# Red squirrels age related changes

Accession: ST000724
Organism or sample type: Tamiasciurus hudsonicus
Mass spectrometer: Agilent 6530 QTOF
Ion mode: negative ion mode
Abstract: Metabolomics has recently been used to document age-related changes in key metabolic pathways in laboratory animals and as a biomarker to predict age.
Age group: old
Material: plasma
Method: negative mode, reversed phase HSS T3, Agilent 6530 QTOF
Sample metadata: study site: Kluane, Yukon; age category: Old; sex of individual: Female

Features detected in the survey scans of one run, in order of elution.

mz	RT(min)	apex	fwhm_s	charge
794.574	26.93	1.6e3	7	1
756.592	26.95	5.4e3	7	1
862.653	26.95	1.6e3	8	1
845.651	26.95	1.4e3	9	1
824.581	26.97	1.5e3	8	1
242.943	26.97	1.3e3	18	-
599.321	26.98	6.2e3	50	-
115.921	26.98	2.9e3	116	-
201.887	26.99	1.3e3	22	-
270.851	26.99	1.2e3	7	-
600.324	27.00	2.0e3	51	-
583.280	27.00	1.2e3	60	-
184.907	27.02	1.5e3	30	-
764.550	27.04	1.9e3	6	1
284.877	27.05	1.8e3	50	-
278.877	27.07	1.2e3	4	-
173.959	27.08	2.0e3	4	-
719.453	27.09	1.5e3	5	1
665.537	27.09	4.4e3	7	1
719.457	27.09	1.5e3	7	1
780.377	27.09	1.3e3	8	1
782.374	27.10	1.6e3	6	1
473.476	27.10	1.3e3	7	-
679.508	27.11	1.2e3	7	1
903.635	27.16	1.9e3	8	1
173.926	27.17	5.2e3	10	-
362.947	27.17	1.6e3	15	-
913.663	27.18	4.6e3	8	1
981.651	27.18	2.2e3	8	1
835.647	27.19	3.8e3	8	1
164.923	27.19	2.1e3	23	-
138.894	27.19	1.7e3	24	-
931.623	27.19	1.6e3	8	1
197.808	27.19	1.2e3	11	-
971.623	27.19	1.2e3	10	1
201.886	27.20	1.5e3	25	-
248.961	27.21	3.2e3	243	-
859.679	27.21	2.1e3	7	1
278.875	27.21	1.4e3	27	-
102.954	27.24	2.2e3	6	-
847.543	27.24	1.5e3	28	1
754.566	27.27	1.6e3	7	1
184.908	27.29	1.2e3	4	-
910.655	27.30	1.6e3	9	-
249.844	27.35	1.2e3	12	-
742.541	27.38	1.9e3	31	1
814.587	27.39	2.8e3	8	1
199.850	27.41	1.2e3	44	-
927.522	27.42	2.0e3	41	-
954.640	27.43	1.3e3	8	-
944.632	27.43	1.2e3	8	1
856.689	27.44	2.5e3	7	1
259.872	27.44	1.5e3	46	-
846.662	27.45	3.3e3	7	1
138.897	27.45	1.3e3	11	-
362.945	27.45	1.2e3	18	-
886.652	27.45	3.8e3	9	1
942.635	27.45	3.2e3	8	1
184.907	27.45	1.4e3	16	-
782.567	27.46	1.8e3	9	-
688.602	27.47	6.3e3	7	1
698.630	27.48	3.0e3	7	1
164.925	27.48	1.9e3	15	-
861.542	27.49	2.3e3	43	-
928.529	27.49	1.2e3	28	1
860.539	27.51	6.7e3	40	-
102.943	27.52	2.8e3	3	-
138.894	27.52	1.2e3	3	-
174.881	27.55	1.3e3	21	-
750.556	27.58	2.1e3	8	1
199.851	27.59	1.2e3	23	-
164.922	27.61	1.7e3	18	-
912.671	27.61	1.3e3	11	1
249.843	27.64	1.4e3	33	-
810.594	27.66	1.4e3	7	1
230.870	27.70	2.7e3	43	-
138.893	27.70	1.4e3	13	-
102.942	27.70	2.6e3	10	-
780.572	27.77	6.2e3	8	-
692.621	27.78	7.9e3	8	1
776.571	27.78	1.8e3	8	1
781.572	27.80	2.0e3	8	-
102.942	27.80	3.0e3	4	-
138.897	27.83	1.2e3	2	-
758.607	27.84	1.6e3	10	1
184.910	27.88	1.2e3	13	-
475.289	27.90	3.0e3	32	1
102.942	27.91	2.6e3	4	-
193.856	27.92	1.2e3	20	-
541.271	27.93	1.2e3	37	-
646.237	27.95	1.2e3	8	-
945.638	27.95	1.9e3	10	1
115.954	27.95	1.6e3	26	-
362.946	27.96	1.9e3	9	1
985.637	27.96	1.9e3	9	-
231.931	27.96	1.4e3	16	-
138.894	27.97	1.9e3	34	-
352.918	27.97	1.2e3	14	-
289.919	27.97	1.2e3	30	-
927.679	27.98	5.8e3	9	1
